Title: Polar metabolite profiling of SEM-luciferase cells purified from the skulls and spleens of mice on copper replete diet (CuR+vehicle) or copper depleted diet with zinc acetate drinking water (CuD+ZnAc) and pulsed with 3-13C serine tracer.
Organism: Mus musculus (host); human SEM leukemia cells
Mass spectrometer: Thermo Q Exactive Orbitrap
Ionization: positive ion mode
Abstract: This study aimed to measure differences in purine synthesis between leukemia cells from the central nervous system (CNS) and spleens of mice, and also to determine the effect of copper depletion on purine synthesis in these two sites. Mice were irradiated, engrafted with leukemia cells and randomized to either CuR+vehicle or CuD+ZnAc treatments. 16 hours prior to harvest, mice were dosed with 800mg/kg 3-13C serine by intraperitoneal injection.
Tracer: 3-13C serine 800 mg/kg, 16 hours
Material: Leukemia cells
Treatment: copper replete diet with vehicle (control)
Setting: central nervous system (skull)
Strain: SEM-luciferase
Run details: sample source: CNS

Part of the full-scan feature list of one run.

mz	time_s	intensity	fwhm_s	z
264.046	692	4.5e5	23	-
427.062	692	2.9e5	15	-
830.392	692	2.5e5	59	-
622.037	692	2.4e5	27	-
184.065	692	2.3e5	39	-
619.132	692	1.9e5	9	-
669.044	692	1.7e5	12	-
409.055	692	1.5e5	17	-
256.169	692	1.3e5	51	-
168.989	692	1.3e5	7	-
232.077	692	1.2e5	8	-
433.014	692	1.2e5	13	-
711.093	693	4.4e5	9	-
442.338	693	1.5e5	148	-
230.061	693	1.4e5	10	-
142.938	693	1.3e5	21	-
310.099	693	1.3e5	132	-
205.189	693	1.3e5	13	-
135.080	693	1.1e5	128	-
454.071	693	1.1e5	9	-
709.615	694	1.0e6	42	-
248.070	694	7.2e5	10	-
621.911	694	5.3e5	8	-
723.896	694	2.1e5	14	-
312.026	694	2.0e5	13	-
766.514	694	1.7e5	8	-
109.101	694	1.2e5	28	-
621.159	695	1.3e6	31	2
215.079	695	6.3e5	17	-
620.039	695	2.2e5	8	-
623.408	695	2.1e5	17	-
647.943	695	1.6e5	16	-
844.221	695	1.6e5	8	3
724.325	695	1.5e5	8	-
319.063	695	1.4e5	10	-
416.963	695	1.4e5	13	-
614.450	695	1.1e5	15	-
498.973	696	1.6e6	13	1
827.891	696	1.5e6	54	-
404.987	696	7.9e5	17	-
625.961	696	6.8e5	15	-
547.937	696	6.7e5	14	1
621.786	696	6.2e5	15	-
621.034	696	6.2e5	15	-
522.899	696	5.4e5	15	-
766.668	696	4.2e5	10	-
830.891	696	3.3e5	8	-
545.994	696	2.0e5	12	-
530.000	696	1.6e5	10	-
324.203	696	1.4e5	39	-
561.935	696	1.3e5	15	-
426.966	696	1.2e5	14	-
263.080	697	1.5e6	16	1
249.066	697	1.1e6	14	1
245.071	697	6.3e5	15	-
985.948	697	5.6e5	10	1
968.920	697	4.4e5	10	1
523.937	697	2.7e5	13	-
325.029	697	2.4e5	17	-
844.386	697	2.2e5	12	-
372.929	697	2.1e5	14	-
712.118	697	2.0e5	14	-
578.891	697	2.0e5	13	-
724.040	697	1.9e5	13	-
194.084	697	1.7e5	71	-
411.355	697	1.2e5	192	-
97.028	699	6.5e5	17	-
97.026	699	5.7e5	14	-
724.183	699	2.3e5	13	-
994.484	699	2.2e5	14	-
259.014	699	2.0e5	14	-
227.063	699	1.7e5	17	-
474.962	699	1.6e5	10	-
158.117	699	1.3e5	49	-
258.909	699	1.2e5	5	-
528.907	700	4.7e5	21	-
711.901	700	3.4e5	17	-
623.284	700	2.6e5	15	-
484.909	700	2.6e5	14	-
501.933	700	2.2e5	13	-
626.964	700	1.5e5	8	-
131.085	700	1.4e5	129	-
150.112	700	1.2e5	15	-
422.013	701	6.5e5	18	-
927.973	701	5.5e5	13	1
830.725	701	3.6e5	45	-
306.081	701	1.8e5	13	-
990.901	701	1.6e5	10	-
375.205	701	1.4e5	15	-
949.956	701	1.3e5	12	-
113.034	701	1.2e5	12	-
489.332	701	1.2e5	9	-
829.226	702	1.3e5	6	-
317.037	703	6.9e5	25	1
384.058	703	5.7e5	17	-
712.187	703	4.3e5	28	-
301.141	703	1.9e5	29	-
585.016	703	1.9e5	12	-
352.071	703	1.7e5	18	-
406.076	703	1.6e5	12	-
